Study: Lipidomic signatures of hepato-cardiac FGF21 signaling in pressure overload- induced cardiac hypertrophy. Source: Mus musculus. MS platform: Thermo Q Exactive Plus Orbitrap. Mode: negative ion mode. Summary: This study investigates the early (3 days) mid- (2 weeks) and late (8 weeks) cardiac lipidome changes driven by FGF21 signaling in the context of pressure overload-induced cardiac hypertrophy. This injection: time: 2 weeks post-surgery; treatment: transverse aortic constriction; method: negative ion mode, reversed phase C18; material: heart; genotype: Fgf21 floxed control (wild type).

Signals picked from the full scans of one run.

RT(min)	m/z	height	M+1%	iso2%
6.96	767.5255	1.8e5	-	-
6.96	267.0098	1.2e5	-	-
6.97	806.5350	1.6e5	-	-
6.97	431.0161	9.3e4	-	-
6.97	453.0191	8.2e4	-	-
6.99	200.9971	1.3e5	-	-
6.99	317.0068	8.4e4	-	-
7.01	796.5284	1.8e5	-	-
7.01	761.8170	1.4e5	-	-
7.01	187.9407	1.1e5	-	-
7.01	709.0326	8.4e4	-	-
7.02	921.4605	1.8e5	-	-
7.02	763.1976	1.5e5	-	-
7.02	477.0380	1.3e5	-	-
7.03	910.4388	1.7e5	-	-
7.03	245.0041	9.6e4	-	-
7.04	830.4960	1.4e5	-	-
7.04	283.0012	9.2e4	-	-
7.04	258.9007	8.9e4	-	-
7.04	299.0158	7.9e4	-	-
7.05	792.5548	1.4e5	-	-
7.05	214.9930	1.0e5	-	-
7.05	284.9979	1.0e5	-	-
7.05	527.0353	9.7e4	-	-
7.05	202.9963	8.2e4	-	-
7.05	389.0065	7.1e4	-	-
7.06	821.4274	1.3e5	-	-
7.06	793.5588	1.3e5	-	-
7.06	846.4386	1.1e5	-	-
7.06	447.0278	8.9e4	-	-
7.06	611.0335	8.6e4	-	-
7.06	301.0117	7.5e4	-	-
7.06	171.0187	7.3e4	-	-
7.06	505.0113	6.8e4	-	-
7.07	373.0113	1.1e5	-	-
7.07	760.5181	1.0e5	-	-
7.07	469.0294	9.6e4	-	-
7.07	529.0306	8.9e4	-	-
7.07	351.0091	8.8e4	-	-
7.07	281.0048	8.5e4	-	-
7.07	180.9882	8.4e4	-	-
7.07	176.9969	8.3e4	-	-
7.07	583.0391	8.1e4	-	-
7.07	511.0394	7.6e4	-	-
7.07	238.9943	7.4e4	-	-
7.07	429.0365	7.1e4	-	-
7.07	639.0287	6.8e4	-	-
7.09	465.0184	1.0e5	-	-
7.09	259.0009	9.2e4	-	-
7.09	336.9934	8.9e4	-	-
7.09	262.9949	8.7e4	-	-
7.09	323.0136	8.6e4	-	-
7.09	234.9995	7.9e4	-	-
7.09	573.0368	6.3e4	-	-
7.10	580.4950	2.3e5	40	-
7.10	473.2828	9.0e4	-	-
7.10	195.0064	8.2e4	-	-
7.10	427.0211	8.0e4	-	-
7.10	601.0299	7.8e4	-	-
7.10	387.0270	7.6e4	-	-
7.10	786.5665	6.6e4	-	-
7.12	200.8579	2.5e5	-	-
7.12	819.5379	1.8e5	-	-
7.12	356.9995	8.5e4	-	-
7.12	555.0293	8.2e4	-	-
7.12	341.0046	8.1e4	-	-
7.12	659.0359	7.2e4	-	-
7.12	561.0370	7.0e4	-	-
7.12	675.0463	6.8e4	-	-
7.14	206.9880	1.2e5	-	-
7.14	241.0102	1.1e5	-	-
7.14	273.0168	9.1e4	-	-
7.14	559.0413	7.8e4	-	-
7.14	267.0063	7.2e4	-	-
7.14	605.0274	7.0e4	-	-
7.14	252.9939	6.9e4	-	-
7.14	619.0417	6.9e4	-	-
7.15	531.0102	1.1e5	-	-
7.15	319.0023	6.7e4	-	-
7.15	201.8580	6.3e4	-	-
7.16	818.5347	3.0e5	-	-
7.16	886.4553	2.8e5	71	-
7.16	936.4552	2.2e5	-	-
7.16	856.5116	1.3e5	84	-
7.16	291.0074	1.0e5	-	-
7.16	411.0099	6.7e4	-	-
7.17	744.5644	2.8e5	-	-
7.17	845.4487	1.8e5	-	-
7.17	856.5886	1.4e5	-	-
7.17	609.0386	1.2e5	-	-
7.17	934.4148	1.1e5	-	-
7.17	200.1184	1.0e5	-	-
7.17	403.0219	9.0e4	-	-
7.17	229.0089	8.7e4	-	-
7.17	255.0063	8.7e4	-	-
7.17	331.0227	7.9e4	-	-
7.17	527.0150	7.9e4	-	-
7.18	631.0418	8.7e4	-	-
7.19	433.0117	1.1e5	-	-
7.19	789.2457	1.1e5	-	-
7.19	850.4495	1.0e5	-	-
7.19	477.0382	9.2e4	-	-
7.19	178.9946	6.5e4	-	-
7.21	152.9952	1.2e5	-	-
7.21	481.0133	9.0e4	-	-
7.22	838.5782	1.8e5	-	-
7.23	233.1542	1.2e5	-	-
7.23	787.7974	1.1e5	-	-
7.23	317.0067	1.0e5	-	-
7.23	399.0101	9.4e4	-	-
7.24	774.5442	2.8e5	-	-
7.24	743.5271	1.9e5	-	-
7.24	793.5382	1.5e5	-	-
7.24	202.9963	7.9e4	-	-
7.26	431.0161	9.1e4	-	-
7.27	235.0031	1.1e5	-	-
7.27	206.9878	1.1e5	-	-
7.27	413.0259	1.1e5	-	-
7.27	239.0147	6.6e4	-	-
7.28	669.0388	1.0e5	-	-
7.28	819.5373	1.0e5	-	-
7.28	303.0072	8.6e4	-	-
7.28	725.0442	7.5e4	-	-
7.28	509.0442	6.9e4	-	-
7.29	154.9913	9.3e4	-	-
7.29	521.0068	6.3e4	-	-
7.30	265.0106	9.3e4	-	-
7.30	599.0348	9.1e4	-	-
7.30	559.0410	9.0e4	-	-
7.30	493.0499	8.8e4	-	-
7.30	573.0200	8.7e4	-	-
7.30	651.0276	7.8e4	-	-
7.30	339.2006	6.8e4	-	-
7.30	427.0414	6.3e4	-	-
7.31	916.5390	2.0e5	-	-
7.31	455.0146	1.1e5	-	-
7.31	339.0086	1.1e5	-	-
7.31	363.0293	9.6e4	-	-
7.31	423.0085	9.4e4	-	-
7.31	169.0858	6.4e4	-	-
7.32	950.4918	2.0e5	-	-
7.32	983.4956	9.3e4	77	-
7.32	158.8918	8.9e4	-	-
7.32	519.0270	8.8e4	-	-
7.32	525.0193	7.3e4	-	-
7.32	543.0278	6.5e4	-	-
7.32	711.0289	6.3e4	-	-
7.34	951.4905	2.3e5	85	-
7.34	152.9956	1.5e5	-	-
7.34	547.0581	8.9e4	-	-
7.34	445.0122	8.2e4	-	-
7.34	679.0589	7.9e4	-	-
7.34	655.0406	7.8e4	-	-
7.34	451.0027	7.7e4	-	-
7.34	615.0463	7.6e4	-	-
7.34	770.5142	7.2e4	-	-
7.34	483.0456	6.8e4	-	-
7.34	575.0349	6.7e4	-	-
7.34	555.0463	6.7e4	-	-
7.34	491.0339	6.6e4	-	-
7.35	917.5421	1.4e5	-	-
7.35	383.0155	1.3e5	-	-
7.35	870.5481	1.2e5	68	-
7.35	515.0153	1.1e5	-	-
7.35	579.0277	1.0e5	-	-
7.35	479.0341	8.6e4	-	-
7.35	633.0372	8.0e4	-	-
7.35	597.0188	7.8e4	-	-
7.35	363.0095	7.8e4	-	-
7.35	377.0250	7.5e4	-	-
7.35	759.5180	7.2e4	-	-
7.35	820.5540	6.9e4	-	-
7.36	469.0298	9.7e4	-	-
7.36	766.5400	9.5e4	-	-
7.36	180.9883	9.2e4	-	-
7.36	284.9970	8.9e4	-	-
7.36	515.0520	7.3e4	-	-
7.37	688.4930	1.5e5	57	-
7.37	569.0242	8.5e4	-	-
7.37	238.9945	7.1e4	-	-
7.37	385.0314	7.0e4	-	-
7.39	387.0270	1.2e5	-	-
7.39	222.9994	1.1e5	-	-
7.39	229.0089	1.0e5	-	-
7.39	419.0331	1.0e5	-	-
7.39	186.9978	9.9e4	-	-
7.39	271.0012	9.5e4	-	-
7.39	451.0394	9.4e4	-	-
7.39	545.0425	8.9e4	-	-
7.39	371.0153	8.7e4	-	-
7.39	298.9963	8.1e4	-	-
7.39	421.0123	7.8e4	-	-
7.39	321.0181	7.7e4	-	-
7.39	332.9985	7.0e4	-	-
7.40	291.0074	1.4e5	-	-
7.40	696.4983	1.1e5	-	-
7.40	437.0231	1.1e5	-	-
7.40	501.0366	9.1e4	-	-
7.40	223.0193	7.9e4	-	-
7.40	206.9719	6.5e4	-	-
7.41	708.4981	2.0e5	49	-
7.41	355.0204	1.7e5	-	-
7.41	209.0035	1.1e5	-	-
7.41	212.9973	1.0e5	-	-
7.41	545.0256	8.9e4	-	-
7.41	240.9904	7.4e4	-	-
7.41	255.0063	7.0e4	-	-
7.41	377.0057	6.6e4	-	-
7.42	459.0276	8.0e4	-	-
7.42	335.0143	7.9e4	-	-
7.42	228.9915	7.4e4	-	-
7.42	219.0044	7.3e4	-	-
7.42	255.0261	6.4e4	-	-
7.43	353.0247	9.5e4	-	-
7.43	531.0271	8.0e4	-	-
7.43	307.0024	7.1e4	-	-
7.44	816.5471	2.8e5	-	-
7.44	369.0363	9.6e4	-	-
7.44	230.9879	9.0e4	-	-
7.44	948.4705	8.8e4	-	-
7.44	301.0119	8.5e4	-	-
7.44	675.0474	7.2e4	-	-
7.44	252.9905	6.7e4	-	-
7.44	707.0536	6.7e4	-	-
7.44	621.0384	6.6e4	-	-
7.45	485.0250	8.5e4	-	-
7.45	257.0051	8.3e4	-	-
7.45	220.8867	7.5e4	-	-
7.45	391.0024	7.2e4	-	-
7.45	471.0089	6.5e4	-	-
7.45	657.0563	6.4e4	-	-
7.45	161.8928	6.3e4	-	-
7.46	333.0184	1.0e5	-	-
7.46	659.0357	8.7e4	-	-
7.46	224.9952	6.8e4	-	-
7.46	217.0087	6.6e4	-	-
7.47	365.0248	1.0e5	-	-
7.47	543.0467	8.3e4	-	-
7.47	551.0337	7.8e4	-	-
7.47	489.0381	7.5e4	-	-
7.47	914.4658	7.2e4	-	-
7.48	768.5547	2.9e5	38	-
7.48	942.5543	1.7e5	49	-
7.48	250.9947	1.3e5	-	-
7.48	822.5671	9.5e4	-	-
7.48	768.5314	8.5e4	-	-
7.48	529.0309	8.3e4	-	-
7.48	817.5496	7.6e4	-	-
7.48	601.0311	7.1e4	-	-
7.48	187.1060	7.0e4	-	-
7.48	286.9961	6.9e4	-	-
7.48	266.9900	6.9e4	-	-
7.50	977.5068	2.4e5	65	-
7.50	896.5648	1.1e5	-	-
7.50	201.9400	8.5e4	-	-
7.50	397.0113	8.3e4	-	-
7.50	289.0118	6.9e4	-	-
7.50	425.0259	6.6e4	-	-
7.51	886.4397	1.2e5	-	-
7.51	283.0013	1.1e5	-	-
7.51	267.0064	9.6e4	-	-
7.51	799.5413	8.8e4	-	-
7.51	230.9875	8.6e4	-	-
7.51	565.0488	7.8e4	-	-
7.51	297.1628	7.7e4	-	-
7.51	180.9907	7.6e4	-	-
7.51	194.9233	7.1e4	-	-
7.51	467.0139	6.6e4	-	-
7.51	348.9935	6.5e4	-	-
7.53	976.5076	1.2e5	-	-
7.53	197.0022	1.1e5	-	-
7.53	202.9929	1.0e5	-	-
7.53	245.0039	9.0e4	-	-
7.53	358.9958	8.3e4	-	-
7.53	595.0229	7.6e4	-	-
7.53	691.0415	7.2e4	-	-
7.54	533.0426	7.8e4	-	-
7.54	397.0312	7.0e4	-	-
7.54	473.0050	6.6e4	-	-
7.55	241.0102	1.5e5	-	-
7.55	561.0372	9.7e4	-	-
7.55	720.4985	8.5e4	-	-
7.55	874.5611	7.5e4	-	-
7.56	891.5966	2.1e5	39	-
7.56	351.0090	1.5e5	-	-
7.56	218.9880	1.5e5	-	-
7.56	245.0041	1.1e5	-	-
7.56	216.9923	1.0e5	-	-
7.56	734.5140	9.6e4	-	-
7.56	389.0066	7.8e4	-	-
7.56	385.0115	6.9e4	-	-
7.56	623.0345	6.8e4	-	-
7.56	509.0243	6.8e4	-	-
7.56	411.0468	6.7e4	-	-
7.56	559.0217	6.7e4	-	-
7.56	651.0482	6.6e4	-	-
7.56	615.0093	6.5e4	-	-
7.57	337.0299	1.1e5	-	-
7.57	547.0217	1.0e5	-	-
7.57	176.9970	9.4e4	-	-
7.57	511.0401	8.6e4	-	-
7.57	463.0397	6.5e4	-	-
7.58	583.0399	8.8e4	-	-
7.59	259.0010	1.5e5	-	-
7.59	173.9250	7.8e4	-	-
7.59	182.9864	7.8e4	-	-
7.59	904.6079	7.5e4	-	-
7.59	236.9953	7.0e4	-	-
7.59	435.0079	6.4e4	-	-
7.60	214.9930	1.1e5	-	-
7.60	356.9995	9.7e4	-	-
7.60	192.9884	9.4e4	-	-
7.60	341.8579	8.9e4	-	-
7.60	162.9975	8.7e4	-	-
7.60	507.0285	6.8e4	-	-
7.60	274.9959	6.8e4	-	-
7.60	513.0360	6.5e4	-	-
7.61	204.9885	7.6e4	-	-
7.61	230.9875	6.8e4	-	-
7.61	673.0320	6.4e4	-	-
7.61	413.0060	6.4e4	-	-
7.61	581.0441	6.3e4	-	-
7.63	174.9550	2.7e5	-	-
7.63	308.9981	9.8e4	-	-
7.63	212.9972	9.3e4	-	-
7.63	433.0121	8.8e4	-	-
7.63	281.0056	8.2e4	-	-
7.63	984.5129	8.0e4	-	-
7.63	277.0107	6.7e4	-	-
7.64	341.0043	1.2e5	-	-
7.64	200.1184	1.1e5	-	-
7.64	265.0107	9.0e4	-	-
7.64	315.0079	8.0e4	-	-
7.64	429.0371	7.7e4	-	-
7.64	205.0085	7.3e4	-	-
7.64	401.0423	6.7e4	-	-
7.64	573.0374	6.4e4	-	-
7.65	415.0216	1.2e5	-	-
7.65	342.8556	1.1e5	-	-
7.65	793.5590	8.1e4	-	-
7.65	481.0131	7.9e4	-	-
7.65	591.0283	6.3e4	-	-
7.67	305.0232	1.0e5	-	-
7.67	319.0025	8.2e4	-	-
7.67	194.9877	8.2e4	-	-
7.67	467.0149	7.3e4	-	-
7.67	776.5616	6.9e4	-	-
7.67	215.0130	6.7e4	-	-
7.67	279.0065	6.5e4	-	-
7.68	985.5122	1.9e5	70	-
7.68	220.8867	1.2e5	-	-
7.68	246.9999	1.2e5	-	-
7.68	300.9920	1.2e5	-	-
7.68	152.9956	1.1e5	-	-
7.68	950.5597	1.1e5	-	-
7.68	541.0311	6.9e4	-	-
7.69	226.9943	1.3e5	-	-
7.69	188.9971	1.3e5	-	-
7.69	321.0182	8.9e4	-	-
7.69	403.0217	8.7e4	-	-
7.69	230.9881	8.5e4	-	-
7.69	190.9928	7.7e4	-	-
7.69	840.5942	7.6e4	-	-
7.69	331.0027	7.6e4	-	-
7.69	525.0558	7.3e4	-	-
7.69	367.0206	7.2e4	-	-
7.69	597.0188	7.1e4	-	-
7.69	657.0565	7.1e4	-	-
7.69	336.9934	7.0e4	-	-
7.69	435.0277	6.4e4	-	-
7.69	499.0211	6.4e4	-	-
7.71	840.5768	2.0e5	57	-
7.71	912.4562	1.5e5	-	-
7.71	453.0188	7.2e4	-	-
7.71	451.0027	6.6e4	-	-
7.71	517.0313	6.6e4	-	-
7.71	605.0441	6.4e4	-	-
7.72	323.0138	1.4e5	-	-
7.72	433.0487	7.0e4	-	-
7.72	220.9837	6.8e4	-	-
7.73	832.5133	9.5e4	57	-
7.73	401.0060	8.6e4	-	-
7.73	295.0014	7.5e4	-	-
7.73	599.0349	7.1e4	-	-
7.73	625.0502	6.8e4	-	-
7.74	212.9101	1.4e5	-	-
7.74	273.0169	1.1e5	-	-
7.74	399.0270	8.0e4	-	-
7.75	449.0236	7.7e4	-	-
7.75	268.9857	6.5e4	-	-
7.75	334.9973	6.3e4	-	-
7.75	449.0068	6.3e4	-	-
7.76	866.4548	1.9e5	-	-
7.76	431.0329	8.0e4	-	-
7.76	483.0458	7.3e4	-	-
7.76	221.0036	6.4e4	-	-
7.78	329.0045	6.5e4	-	-
7.79	787.5982	2.7e5	49	-
7.79	836.5451	1.5e5	-	-
7.79	465.0181	1.1e5	-	-
